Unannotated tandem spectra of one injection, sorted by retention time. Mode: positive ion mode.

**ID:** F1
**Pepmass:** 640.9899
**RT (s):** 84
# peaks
169.954 : 50.7
232.027 : 26.0
265.014 : 21.9
287.053 : 26.0
287.934 : 31.5
305.961 : 46.6
310.936 : 24.7
355.958 : 26.0
359.045 : 23.3
371.064 : 27.4
393.971 : 23.3
394.862 : 27.4
425.193 : 26.0
436.500 : 24.7
454.956 : 42.5
461.405 : 30.1
473.967 : 38.4
476.011 : 34.3
494.007 : 28.8
521.864 : 34.3
522.900 : 24.7
530.987 : 37.0
553.965 : 30.1
556.792 : 24.7
602.022 : 100.0
603.023 : 24.7
622.056 : 27.4
623.026 : 26.0

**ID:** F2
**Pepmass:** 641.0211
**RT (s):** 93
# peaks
175.963 : 51.0
211.967 : 79.3
250.961 : 52.8
291.000 : 32.1
414.897 : 51.0
416.912 : 51.0
442.831 : 34.0
455.992 : 34.0
456.928 : 41.5
468.178 : 43.4
471.978 : 41.5
481.331 : 60.4
512.607 : 39.6
521.991 : 35.9
522.463 : 60.4
542.005 : 41.5
574.563 : 39.6
579.875 : 30.2
602.000 : 100.0
602.052 : 34.0
603.042 : 51.0
603.094 : 35.9
609.889 : 34.0
622.030 : 37.7
637.978 : 34.0

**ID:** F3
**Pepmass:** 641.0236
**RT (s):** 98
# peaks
153.064 : 52.9
207.929 : 41.2
253.881 : 64.7
287.189 : 52.9
287.947 : 43.1
308.987 : 41.2
351.953 : 64.7
363.916 : 66.6
371.047 : 33.3
394.034 : 33.3
413.982 : 51.0
433.993 : 31.4
435.965 : 45.1
474.796 : 35.3
488.390 : 62.7
539.270 : 51.0
562.018 : 33.3
571.017 : 51.0
582.029 : 31.4
585.081 : 31.4
593.978 : 41.2
600.949 : 51.0
602.039 : 100.0
605.062 : 54.9
615.059 : 31.4
622.065 : 33.3
639.161 : 39.2

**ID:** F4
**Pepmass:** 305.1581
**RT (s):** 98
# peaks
114.099 : 2.5
122.034 : 2.5
137.062 : 16.7
138.060 : 3.2
149.036 : 4.9
201.960 : 2.5
205.080 : 3.3
223.029 : 3.2
259.089 : 3.3
282.993 : 2.5
301.957 : 4.0
303.118 : 2.3
305.159 : 100.0

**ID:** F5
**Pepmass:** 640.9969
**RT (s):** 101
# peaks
217.915 : 15.8
235.053 : 26.7
260.010 : 25.8
267.935 : 23.3
287.952 : 18.3
291.936 : 17.5
292.948 : 39.2
314.961 : 19.2
317.993 : 20.8
331.957 : 16.7
334.932 : 18.3
353.112 : 20.8
399.080 : 22.5
400.007 : 16.7
428.072 : 18.3
436.038 : 19.2
446.023 : 15.8
476.190 : 17.5
477.976 : 15.0
505.041 : 15.8
512.986 : 28.3
522.490 : 21.7
582.135 : 19.2
601.961 : 30.0
602.023 : 66.7
603.042 : 16.7
622.955 : 25.0
641.005 : 100.0

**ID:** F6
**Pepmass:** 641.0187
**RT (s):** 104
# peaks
229.960 : 26.9
246.987 : 24.0
255.044 : 19.2
280.040 : 28.9
324.885 : 22.1
334.108 : 21.2
345.058 : 26.0
385.830 : 19.2
424.045 : 20.2
428.897 : 21.2
446.834 : 29.8
459.871 : 17.3
467.507 : 17.3
476.032 : 32.7
482.974 : 18.3
494.059 : 20.2
505.179 : 15.4
517.988 : 36.5
528.010 : 20.2
538.010 : 17.3
542.484 : 33.6
574.909 : 32.7
581.945 : 26.9
583.083 : 26.0
584.420 : 20.2
602.019 : 100.0
641.014 : 58.6

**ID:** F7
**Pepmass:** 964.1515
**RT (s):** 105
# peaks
81.040 : 6.6
185.045 : 5.8
211.059 : 5.6
296.989 : 6.3
343.122 : 19.0
344.149 : 8.5
369.124 : 5.0
416.777 : 8.7
447.126 : 5.8
514.350 : 5.3
560.864 : 7.1
587.003 : 5.3
594.895 : 5.8
597.698 : 5.3
608.534 : 6.3
622.018 : 13.8
643.943 : 7.4
644.009 : 100.0
644.098 : 5.8
645.013 : 17.7
655.659 : 5.0
671.954 : 7.7
679.038 : 5.3
680.980 : 6.3
681.530 : 8.7
696.080 : 9.8
825.417 : 6.3
902.688 : 5.3

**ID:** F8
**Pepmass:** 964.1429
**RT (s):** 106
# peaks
343.119 : 14.7
344.125 : 6.7
345.163 : 5.9
346.654 : 9.1
377.085 : 5.9
388.838 : 7.6
434.510 : 7.3
464.905 : 6.2
467.976 : 5.9
485.047 : 5.6
493.138 : 6.7
540.568 : 5.3
552.042 : 7.9
565.969 : 5.0
603.172 : 10.0
622.028 : 21.1
632.439 : 6.7
642.231 : 6.5
644.015 : 100.0
644.963 : 6.5
645.034 : 19.1
645.990 : 5.3
677.390 : 5.6
683.991 : 7.6
754.411 : 6.2
867.597 : 7.3
915.045 : 6.5
941.947 : 5.3

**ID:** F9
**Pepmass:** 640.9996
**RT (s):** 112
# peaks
125.992 : 31.6
194.886 : 36.7
224.955 : 26.6
245.935 : 25.3
248.975 : 27.9
274.928 : 20.3
289.946 : 27.9
312.893 : 34.2
354.004 : 30.4
374.842 : 24.0
409.092 : 51.9
413.087 : 22.8
429.980 : 39.2
431.871 : 40.5
435.951 : 25.3
455.987 : 27.9
470.932 : 32.9
473.999 : 22.8
476.546 : 35.4
489.445 : 46.8
517.099 : 29.1
519.964 : 25.3
529.106 : 30.4
529.418 : 44.3
540.012 : 22.8
602.007 : 51.9
622.031 : 25.3
641.004 : 100.0

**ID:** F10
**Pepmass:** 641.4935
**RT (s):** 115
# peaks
217.067 : 46.8
234.995 : 31.2
244.934 : 52.0
287.019 : 26.0
331.104 : 31.2
334.942 : 39.0
346.035 : 46.8
347.083 : 27.3
351.059 : 24.7
359.084 : 27.3
373.962 : 23.4
435.996 : 24.7
448.071 : 28.6
517.130 : 27.3
521.939 : 26.0
526.889 : 24.7
534.932 : 33.8
552.630 : 28.6
552.776 : 27.3
554.101 : 24.7
555.477 : 28.6
578.939 : 24.7
599.005 : 26.0
602.010 : 100.0
622.017 : 29.9
622.991 : 24.7
631.683 : 41.6
641.500 : 28.6

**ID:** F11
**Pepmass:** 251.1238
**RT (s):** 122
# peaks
175.012 : 6.2
203.939 : 12.7
212.954 : 6.2
229.070 : 7.1
251.124 : 100.0

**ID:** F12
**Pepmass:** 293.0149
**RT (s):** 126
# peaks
102.095 : 8.2
156.004 : 6.5
173.984 : 6.8
186.917 : 5.4
191.023 : 6.5
193.006 : 5.9
200.959 : 6.2
216.011 : 10.7
226.044 : 11.3
236.937 : 9.3
245.064 : 6.2
247.087 : 4.8
271.054 : 9.3
284.067 : 5.4
288.008 : 10.1
291.239 : 5.4
293.015 : 100.0

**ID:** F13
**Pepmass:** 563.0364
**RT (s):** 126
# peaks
130.926 : 3.6
134.941 : 6.5
156.014 : 6.5
205.038 : 5.8
257.933 : 7.6
275.072 : 4.9
278.101 : 5.4
293.016 : 100.0
294.021 : 13.6
323.148 : 3.8
345.026 : 3.6
387.009 : 8.0
399.025 : 5.4
404.014 : 4.7
434.151 : 5.1
451.551 : 4.5
456.086 : 7.6
465.096 : 3.6
479.514 : 10.3
483.951 : 4.5
486.317 : 4.2
507.501 : 4.7
525.178 : 3.6
531.184 : 3.8

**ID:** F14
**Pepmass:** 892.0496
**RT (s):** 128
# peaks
156.012 : 13.0
267.941 : 4.5
269.939 : 2.2
271.032 : 43.2
272.032 : 5.9
289.943 : 2.2
349.944 : 2.9
363.016 : 2.5
413.980 : 2.8
415.974 : 2.3
432.092 : 2.2
445.007 : 2.6
455.975 : 2.6
477.991 : 5.9
520.728 : 2.2
532.071 : 2.7
540.005 : 6.8
542.010 : 2.2
558.012 : 3.6
619.414 : 2.2
621.945 : 2.5
622.028 : 100.0
623.039 : 14.9
624.034 : 2.6
641.892 : 2.6
687.580 : 2.7
688.517 : 2.2
775.533 : 2.4

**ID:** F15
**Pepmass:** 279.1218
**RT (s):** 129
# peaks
112.086 : 10.6
176.034 : 10.9
204.036 : 6.6
212.931 : 6.0
215.062 : 6.3
215.104 : 7.9
266.086 : 8.3
276.020 : 7.0
279.121 : 100.0

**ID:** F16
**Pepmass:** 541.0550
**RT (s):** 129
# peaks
78.035 : 3.6
108.046 : 3.6
116.026 : 5.4
141.084 : 3.3
155.979 : 3.0
156.011 : 51.0
157.015 : 6.6
177.975 : 3.7
236.922 : 3.4
238.960 : 3.7
254.921 : 3.9
271.032 : 100.0
272.034 : 25.9
273.021 : 7.9
283.108 : 4.0
312.152 : 3.1
315.000 : 3.3
331.223 : 3.1
334.065 : 3.1
353.136 : 3.9
375.031 : 3.9
420.040 : 4.2
436.972 : 4.8
446.876 : 3.7
463.015 : 3.3
519.998 : 3.4
521.054 : 3.9
522.166 : 4.2

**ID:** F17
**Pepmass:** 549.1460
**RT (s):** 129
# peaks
139.002 : 4.7
157.019 : 4.5
189.047 : 5.8
230.954 : 6.4
267.936 : 4.3
277.106 : 6.4
279.083 : 6.8
279.122 : 100.0
280.121 : 21.4
281.135 : 14.6
282.135 : 6.0
293.011 : 6.0
293.131 : 9.7
294.140 : 4.3
321.136 : 5.6
326.988 : 7.6
347.009 : 5.2
347.994 : 5.8
364.987 : 4.9
391.005 : 5.4
403.182 : 4.7
408.253 : 4.5
428.039 : 4.9
473.007 : 4.5
474.510 : 5.8
486.477 : 5.2
490.042 : 5.0
494.029 : 4.9

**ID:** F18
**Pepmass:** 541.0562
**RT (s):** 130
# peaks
108.045 : 2.7
110.058 : 2.3
116.005 : 2.9
116.026 : 3.2
117.028 : 3.1
156.013 : 43.4
157.016 : 7.9
178.922 : 3.9
198.081 : 2.6
247.939 : 2.9
269.135 : 5.6
271.032 : 100.0
272.036 : 12.9
272.068 : 2.7
273.034 : 4.4
279.116 : 3.0
283.111 : 2.5
290.012 : 2.9
331.080 : 3.8
346.958 : 3.8
402.418 : 3.4
403.025 : 2.5
414.483 : 2.9
415.964 : 2.5
425.012 : 2.9
465.071 : 2.5
466.006 : 2.7
498.765 : 2.7

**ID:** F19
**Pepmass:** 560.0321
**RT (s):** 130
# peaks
116.027 : 4.6
137.000 : 4.4
156.014 : 18.0
169.021 : 7.4
250.005 : 5.1
271.032 : 10.8
272.031 : 7.6
273.995 : 6.2
288.843 : 5.3
293.015 : 100.0
293.134 : 9.2
294.015 : 8.3
297.095 : 6.9
336.192 : 5.5
344.992 : 7.6
356.125 : 5.1
360.968 : 4.8
363.002 : 5.5
368.984 : 6.5
382.942 : 7.1
396.156 : 4.6
406.109 : 6.2
412.014 : 6.5
462.507 : 6.2
505.919 : 6.5
521.026 : 4.6
539.977 : 4.6
544.558 : 5.8

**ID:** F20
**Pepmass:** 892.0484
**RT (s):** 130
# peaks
129.066 : 2.2
156.010 : 13.5
265.946 : 3.6
268.922 : 2.1
271.032 : 16.8
272.037 : 8.3
273.028 : 8.2
274.960 : 3.0
289.946 : 4.3
290.927 : 2.4
351.959 : 3.7
353.952 : 3.6
393.965 : 2.8
409.901 : 2.3
415.971 : 3.8
475.990 : 6.6
484.119 : 2.5
508.518 : 2.2
540.001 : 9.6
558.014 : 2.8
570.015 : 2.7
601.132 : 2.2
601.999 : 2.1
613.848 : 2.3
622.029 : 100.0
623.031 : 13.6
624.024 : 3.5
625.042 : 2.2

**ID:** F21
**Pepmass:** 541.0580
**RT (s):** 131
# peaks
108.045 : 3.3
154.078 : 3.4
156.010 : 48.9
157.012 : 5.0
158.071 : 2.3
162.997 : 2.8
178.056 : 3.3
217.035 : 2.4
248.974 : 3.1
266.150 : 2.3
271.032 : 100.0
272.036 : 14.4
273.027 : 5.7
285.118 : 2.3
291.152 : 3.3
335.015 : 2.8
341.750 : 4.6
345.007 : 2.7
362.992 : 3.0
363.018 : 3.3
367.981 : 2.9
407.075 : 2.4
439.256 : 2.7
458.983 : 3.0
461.004 : 2.4
466.188 : 2.4
479.672 : 2.7
495.996 : 2.8

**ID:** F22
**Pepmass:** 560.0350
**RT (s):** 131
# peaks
156.017 : 5.0
250.950 : 4.3
265.949 : 7.8
271.032 : 13.0
272.034 : 6.6
290.084 : 5.0
290.232 : 4.7
291.113 : 5.2
293.014 : 100.0
293.130 : 5.9
294.012 : 16.1
309.974 : 7.6
311.029 : 6.4
342.190 : 4.7
346.997 : 4.5
351.957 : 4.5
363.009 : 8.8
365.012 : 4.5
413.970 : 4.7
417.076 : 5.0
438.004 : 4.7
439.885 : 10.0
454.217 : 4.3
457.974 : 4.3
473.507 : 6.9
491.548 : 5.9
499.078 : 5.9
558.192 : 5.2

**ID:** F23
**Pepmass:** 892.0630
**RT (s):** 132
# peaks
156.011 : 8.8
177.087 : 2.4
270.998 : 2.6
271.031 : 39.3
272.030 : 9.4
273.025 : 4.7
293.012 : 2.5
314.992 : 2.3
317.204 : 3.5
393.967 : 3.5
409.048 : 2.6
455.985 : 3.6
470.967 : 2.8
477.989 : 8.9
478.546 : 2.7
540.017 : 5.2
555.860 : 3.9
598.011 : 2.5
622.028 : 100.0
622.717 : 2.7
623.031 : 15.5
624.035 : 6.5
654.621 : 2.7
708.815 : 2.2
716.161 : 2.4
727.974 : 2.2
731.895 : 2.6
822.760 : 2.6

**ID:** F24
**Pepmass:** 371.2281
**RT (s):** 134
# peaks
89.060 : 56.7
131.048 : 6.3
131.070 : 12.9
133.087 : 100.0
157.005 : 7.5
163.124 : 6.3
177.114 : 65.3
178.108 : 13.2
221.143 : 22.1
239.146 : 14.9
251.091 : 7.7
252.097 : 11.2
252.935 : 12.6
259.039 : 6.3
263.941 : 6.9
275.041 : 8.3
297.989 : 7.7
308.995 : 10.9
309.188 : 17.8
327.993 : 6.9
330.238 : 7.7
330.723 : 6.3
334.931 : 13.5
339.014 : 8.3
340.339 : 8.0
349.011 : 14.3
350.003 : 10.0
371.230 : 78.5

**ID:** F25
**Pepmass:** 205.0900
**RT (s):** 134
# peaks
132.045 : 4.7
133.067 : 4.1
145.017 : 7.2
156.010 : 6.7
161.064 : 16.5
182.006 : 5.7
183.074 : 28.7
189.045 : 10.9
205.093 : 100.0

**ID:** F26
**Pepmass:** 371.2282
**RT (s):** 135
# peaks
87.042 : 3.4
89.037 : 3.3
89.061 : 54.1
131.071 : 3.8
133.054 : 5.1
133.087 : 51.9
161.077 : 2.9
177.112 : 51.5
178.120 : 7.1
221.134 : 9.4
222.142 : 2.9
232.058 : 3.3
247.929 : 8.1
265.166 : 8.5
283.173 : 11.9
321.992 : 3.2
327.203 : 12.1
328.206 : 5.6
329.948 : 3.0
332.150 : 3.7
339.186 : 3.7
339.713 : 3.0
348.004 : 6.3
348.738 : 3.4
349.005 : 15.4
358.004 : 8.0
369.250 : 3.6
371.230 : 100.0

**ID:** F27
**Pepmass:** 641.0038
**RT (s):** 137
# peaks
105.141 : 94.4
189.036 : 63.9
212.933 : 94.4
237.022 : 52.8
285.952 : 63.9
328.849 : 69.5
334.071 : 58.3
334.954 : 91.7
337.162 : 55.6
343.113 : 86.1
352.144 : 69.5
388.969 : 77.8
397.952 : 63.9
435.051 : 77.8
450.909 : 55.6
461.988 : 72.2
476.128 : 86.1
481.057 : 58.3
481.168 : 75.0
483.081 : 100.0
490.741 : 80.6
517.588 : 63.9
550.493 : 61.1
570.858 : 55.6
584.131 : 91.7
613.658 : 72.2
617.948 : 72.2
637.993 : 55.6

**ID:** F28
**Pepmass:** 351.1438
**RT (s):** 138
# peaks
99.989 : 4.0
208.995 : 5.0
224.923 : 4.0
226.061 : 5.2
227.925 : 3.8
233.072 : 4.8
254.997 : 4.8
256.957 : 3.8
269.996 : 4.8
274.969 : 5.5
279.124 : 10.5
281.915 : 5.5
292.986 : 4.3
293.010 : 8.8
299.989 : 4.5
306.172 : 5.5
317.995 : 5.5
329.008 : 7.9
332.129 : 4.0
332.942 : 3.8
340.006 : 6.2
349.011 : 5.7
351.142 : 100.0

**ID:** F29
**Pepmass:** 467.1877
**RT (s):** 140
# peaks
133.064 : 6.9
179.005 : 6.6
182.050 : 9.3
207.027 : 6.9
224.939 : 6.0
227.040 : 8.1
228.918 : 8.7
249.032 : 7.2
279.053 : 5.1
285.190 : 6.6
286.119 : 6.6
341.128 : 4.8
343.070 : 5.1
350.050 : 6.0
367.103 : 9.3
385.116 : 5.4
395.473 : 5.7
409.835 : 6.6
410.142 : 8.7
414.106 : 8.7
445.538 : 9.3
452.319 : 4.8
465.159 : 6.6
465.227 : 7.2
467.185 : 100.0

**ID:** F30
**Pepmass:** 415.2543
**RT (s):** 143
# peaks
84.081 : 4.5
87.045 : 10.6
89.060 : 73.4
90.064 : 4.8
117.090 : 5.2
131.070 : 4.3
133.087 : 96.1
157.041 : 4.7
177.113 : 45.4
178.118 : 6.0
187.050 : 5.0
191.088 : 4.7
216.120 : 4.5
217.135 : 6.1
219.126 : 5.0
221.145 : 11.9
222.143 : 4.5
239.148 : 8.9
249.039 : 5.0
250.082 : 5.2
250.980 : 4.7
265.157 : 11.5
299.015 : 5.6
327.195 : 6.1
332.004 : 5.2
353.225 : 5.0
397.241 : 6.0
415.256 : 100.0

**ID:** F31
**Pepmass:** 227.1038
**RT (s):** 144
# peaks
124.921 : 8.1
139.117 : 6.5
145.096 : 7.1
155.069 : 9.7
162.005 : 6.1
162.908 : 5.5
163.945 : 15.2
173.132 : 6.1
176.034 : 8.4
181.951 : 16.1
183.079 : 14.5
184.967 : 6.1
190.049 : 9.4
191.081 : 11.6
197.120 : 6.8
204.965 : 7.7
205.092 : 8.4
207.054 : 8.1
209.102 : 6.5
212.050 : 7.7
227.103 : 100.0

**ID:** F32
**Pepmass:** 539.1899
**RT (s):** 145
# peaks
116.064 : 8.9
151.041 : 8.6
165.070 : 7.9
175.040 : 18.2
179.009 : 8.6
193.047 : 6.3
214.118 : 5.6
248.982 : 8.6
291.100 : 11.9
302.113 : 5.6
311.091 : 5.9
328.117 : 7.3
329.056 : 7.6
359.242 : 6.6
367.139 : 10.9
377.037 : 8.3
385.113 : 8.6
388.079 : 6.3
422.857 : 8.6
430.004 : 14.2
439.119 : 7.3
468.448 : 9.6
470.982 : 5.6
494.953 : 5.6
499.129 : 5.9
515.113 : 7.6
537.272 : 12.2
539.190 : 100.0

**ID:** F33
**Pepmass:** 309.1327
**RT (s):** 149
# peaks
95.058 : 9.0
98.975 : 7.0
130.052 : 5.6
135.048 : 3.8
137.962 : 4.3
152.054 : 5.2
153.096 : 8.3
195.015 : 4.7
203.014 : 3.8
215.043 : 7.0
222.110 : 4.5
232.077 : 5.6
232.239 : 6.3
234.060 : 9.3
234.085 : 37.0
245.044 : 5.4
250.074 : 3.8
251.071 : 3.8
291.216 : 8.1
294.104 : 4.5
295.095 : 3.8
306.919 : 4.1
307.012 : 4.3
307.116 : 13.8
307.153 : 20.8
307.192 : 7.4
309.130 : 100.0

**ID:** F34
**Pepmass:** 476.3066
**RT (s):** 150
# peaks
126.972 : 11.8
133.089 : 12.5
133.849 : 9.5
134.084 : 6.6
177.110 : 41.5
214.146 : 7.2
219.052 : 8.6
221.137 : 11.5
236.085 : 9.2
236.799 : 6.6
239.094 : 9.9
239.150 : 6.6
261.037 : 6.6
265.169 : 7.6
283.174 : 8.2
290.068 : 9.2
309.203 : 12.2
319.037 : 9.5
327.160 : 6.6
334.109 : 6.6
339.007 : 11.8
350.929 : 8.6
367.095 : 12.5
414.984 : 9.2
459.284 : 100.0
460.282 : 11.8
473.560 : 9.5
476.310 : 52.3

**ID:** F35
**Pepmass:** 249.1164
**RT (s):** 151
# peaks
139.052 : 7.7
144.053 : 5.1
145.063 : 9.2
147.068 : 6.0
159.075 : 6.0
161.065 : 21.4
180.002 : 6.2
199.076 : 6.2
207.056 : 6.8
219.079 : 7.4
225.028 : 6.0
227.108 : 15.8
230.119 : 6.0
247.142 : 8.6
249.117 : 100.0

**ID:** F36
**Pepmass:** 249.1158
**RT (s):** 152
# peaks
117.024 : 9.6
128.061 : 8.4
154.982 : 7.7
161.065 : 11.3
161.095 : 8.7
163.029 : 5.5
169.063 : 7.1
173.066 : 8.7
177.041 : 9.0
183.069 : 9.0
186.068 : 8.0
188.079 : 5.5
193.008 : 6.1
203.048 : 15.8
205.089 : 7.1
207.054 : 7.4
227.106 : 24.1
242.905 : 6.4
249.116 : 100.0

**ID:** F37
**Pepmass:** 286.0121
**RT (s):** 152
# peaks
95.049 : 4.7
98.980 : 3.5
108.043 : 11.6
109.043 : 3.9
130.016 : 13.7
156.012 : 100.0
157.006 : 8.0
181.994 : 6.1
208.062 : 4.3
208.140 : 4.5
222.944 : 7.8
237.877 : 5.7
245.036 : 4.3
247.074 : 4.1
248.164 : 4.7
253.035 : 3.5
253.088 : 6.3
259.051 : 4.1
266.150 : 4.7
267.164 : 4.5
270.912 : 5.7

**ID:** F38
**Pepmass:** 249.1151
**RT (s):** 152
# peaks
86.094 : 6.2
113.034 : 8.4
126.052 : 5.6
129.076 : 4.8
148.074 : 8.1
156.014 : 8.4
162.055 : 6.2
163.030 : 11.2
171.073 : 8.1
183.071 : 5.9
187.052 : 7.6
187.072 : 7.6
191.085 : 9.5
192.080 : 5.3
192.907 : 7.6
205.084 : 7.8
207.963 : 12.0
209.030 : 7.8
215.836 : 9.2
218.020 : 7.0
220.032 : 8.1
222.041 : 6.4
222.075 : 5.3
224.929 : 5.0
249.116 : 100.0

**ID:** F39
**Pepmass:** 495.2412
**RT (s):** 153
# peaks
133.020 : 6.3
165.057 : 8.3
177.007 : 4.9
185.051 : 5.6
195.080 : 4.4
231.114 : 5.6
235.086 : 4.6
240.054 : 5.3
241.074 : 5.6
242.878 : 5.3
256.176 : 4.4
269.060 : 4.4
309.923 : 4.1
315.925 : 4.1
318.851 : 4.6
319.945 : 6.1
327.070 : 8.7
332.113 : 8.0
351.022 : 8.0
352.393 : 4.9
353.097 : 6.8
363.139 : 4.1
398.973 : 9.0
401.172 : 6.3
404.888 : 4.1
437.222 : 6.6
475.210 : 4.4
495.239 : 100.0

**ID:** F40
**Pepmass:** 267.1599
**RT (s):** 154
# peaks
105.034 : 59.5
135.057 : 100.0
143.990 : 78.4
146.057 : 91.9
148.040 : 70.3
150.063 : 62.2
171.075 : 62.2
174.997 : 70.3
180.948 : 83.8
189.091 : 43.2
215.078 : 72.9
220.009 : 81.1
225.123 : 51.3
249.015 : 45.9
251.077 : 78.4

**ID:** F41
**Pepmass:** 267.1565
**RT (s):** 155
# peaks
177.105 : 9.7
187.924 : 12.5
203.003 : 9.0
205.081 : 9.7
206.013 : 6.9
212.971 : 6.6
227.995 : 8.0
228.228 : 5.9
244.090 : 9.3
246.066 : 6.2
249.104 : 7.6
250.139 : 5.9
250.903 : 11.4
267.159 : 100.0

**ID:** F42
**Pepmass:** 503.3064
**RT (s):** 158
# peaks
89.057 : 48.4
133.086 : 100.0
136.106 : 8.5
177.097 : 23.9
177.117 : 32.4
178.113 : 7.2
215.892 : 11.0
221.137 : 18.6
235.120 : 6.9
256.000 : 6.6
265.170 : 13.2
283.178 : 9.1
293.944 : 6.9
298.068 : 7.9
309.188 : 11.0
311.207 : 8.8
327.198 : 7.6
340.927 : 6.3
353.214 : 15.1
371.161 : 8.2
417.235 : 6.3
420.517 : 8.2
430.209 : 6.6
454.130 : 8.5
459.284 : 15.4
471.158 : 8.2
485.297 : 7.2
503.301 : 87.1

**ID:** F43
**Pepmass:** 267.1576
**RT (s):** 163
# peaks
99.041 : 4.5
99.076 : 2.5
100.045 : 3.1
123.085 : 2.5
136.121 : 2.9
151.036 : 5.9
152.045 : 3.0
155.054 : 2.6
159.083 : 2.6
167.070 : 4.1
171.117 : 2.9
180.981 : 2.7
187.074 : 3.2
191.104 : 3.9
201.010 : 2.6
219.018 : 2.4
221.078 : 2.6
222.103 : 2.6
224.761 : 2.0
249.073 : 4.8
249.113 : 5.4
250.151 : 2.1
255.051 : 2.6
265.141 : 4.7
267.158 : 100.0

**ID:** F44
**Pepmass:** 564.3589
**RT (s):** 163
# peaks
87.046 : 9.0
92.066 : 8.2
167.074 : 8.6
175.096 : 15.4
177.114 : 14.7
178.102 : 12.5
195.001 : 12.9
205.067 : 9.0
221.130 : 8.6
225.042 : 8.6
266.115 : 14.3
267.157 : 22.9
270.909 : 9.7
290.986 : 11.1
292.043 : 9.3
319.143 : 10.0
327.192 : 11.1
346.997 : 9.7
397.037 : 10.4
438.175 : 9.7
469.529 : 9.3
506.089 : 13.6
541.077 : 13.3
547.338 : 67.7
548.338 : 32.3
561.161 : 11.1
562.320 : 11.8
564.365 : 100.0

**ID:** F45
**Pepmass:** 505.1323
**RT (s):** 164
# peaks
123.079 : 3.9
135.100 : 3.9
151.035 : 4.6
181.046 : 8.2
181.997 : 3.6
183.032 : 3.4
194.995 : 6.0
199.094 : 3.9
241.962 : 4.4
245.034 : 5.2
248.089 : 5.5
267.161 : 14.0
301.144 : 3.6
304.088 : 3.9
307.160 : 5.2
365.103 : 3.6
369.038 : 3.9
372.966 : 5.2
377.033 : 3.6
417.088 : 5.0
426.168 : 4.1
432.105 : 4.8
435.501 : 4.1
442.144 : 3.9
457.056 : 4.4
474.111 : 3.6
502.186 : 3.7
505.134 : 100.0

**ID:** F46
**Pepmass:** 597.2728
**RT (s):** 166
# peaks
125.055 : 6.6
165.046 : 6.6
193.049 : 10.1
205.060 : 8.9
213.035 : 9.5
216.102 : 6.6
222.976 : 8.4
235.061 : 9.8
267.202 : 8.4
287.052 : 8.4
347.159 : 9.2
359.877 : 7.8
393.918 : 6.6
397.057 : 8.1
413.212 : 6.9
421.174 : 10.1
478.461 : 6.9
481.258 : 8.9
482.256 : 6.6
499.130 : 6.9
508.108 : 6.6
519.082 : 7.2
537.073 : 7.8
539.258 : 9.2
595.097 : 8.4
595.161 : 6.9
595.272 : 7.2
597.274 : 100.0

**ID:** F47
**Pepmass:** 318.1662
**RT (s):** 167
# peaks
119.047 : 7.5
123.046 : 5.7
138.002 : 6.6
141.058 : 5.5
158.061 : 6.6
164.073 : 6.9
166.917 : 7.2
188.104 : 8.6
189.063 : 8.0
205.126 : 7.5
211.052 : 6.3
247.859 : 6.9
261.046 : 6.6
263.101 : 6.6
265.015 : 5.5
293.064 : 7.2
301.139 : 6.3
308.176 : 8.9
316.154 : 5.7
316.664 : 9.2
318.165 : 100.0

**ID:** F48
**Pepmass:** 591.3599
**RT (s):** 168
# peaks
89.061 : 19.9
103.043 : 9.7
107.073 : 7.3
133.087 : 43.5
161.013 : 10.6
177.085 : 9.1
177.118 : 18.1
221.136 : 26.0
222.148 : 10.9
248.921 : 8.5
252.085 : 8.2
267.170 : 15.4
288.995 : 7.6
330.005 : 7.9
340.194 : 10.0
354.083 : 7.9
372.072 : 8.2
392.159 : 8.2
397.261 : 16.3
418.124 : 11.2
419.146 : 7.6
469.130 : 8.8
509.021 : 7.9
515.587 : 9.1
517.103 : 11.8
547.163 : 8.2
589.089 : 10.3
591.365 : 100.0

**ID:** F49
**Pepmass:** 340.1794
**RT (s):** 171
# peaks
131.014 : 7.8
132.054 : 5.2
139.072 : 5.5
151.074 : 5.2
162.058 : 4.3
175.072 : 5.0
185.051 : 4.5
191.031 : 6.4
200.041 : 7.1
203.057 : 5.9
211.001 : 6.4
211.948 : 7.1
215.966 : 5.9
216.026 : 5.0
237.039 : 5.0
237.972 : 7.8
253.090 : 6.9
277.104 : 5.5
278.928 : 6.4
306.084 : 4.5
307.197 : 5.2
312.222 : 4.0
321.926 : 5.7
334.778 : 6.9
338.176 : 5.2
338.673 : 5.9
340.180 : 100.0

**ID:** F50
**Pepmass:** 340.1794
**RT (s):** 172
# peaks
97.061 : 3.8
167.074 : 2.4
171.056 : 2.6
178.003 : 3.1
182.054 : 3.4
185.118 : 3.8
215.019 : 3.8
238.891 : 5.2
241.074 : 4.0
241.157 : 4.7
245.744 : 6.0
252.128 : 4.6
265.068 : 4.3
307.017 : 4.7
322.173 : 2.6
329.187 : 4.0
338.181 : 6.7
340.180 : 100.0

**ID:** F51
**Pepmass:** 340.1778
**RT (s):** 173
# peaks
89.059 : 4.3
114.970 : 3.8
137.019 : 6.9
139.996 : 7.6
149.011 : 3.8
169.137 : 4.5
169.996 : 5.7
181.057 : 4.9
189.045 : 4.5
196.938 : 2.9
202.902 : 3.5
214.087 : 3.8
220.046 : 3.6
249.078 : 3.8
279.094 : 4.7
282.078 : 5.0
295.032 : 4.9
295.108 : 3.1
297.042 : 4.3
301.829 : 3.1
305.054 : 4.3
311.080 : 3.3
311.952 : 4.9
321.331 : 4.7
323.185 : 5.2
338.109 : 3.6
338.174 : 14.2
340.180 : 100.0
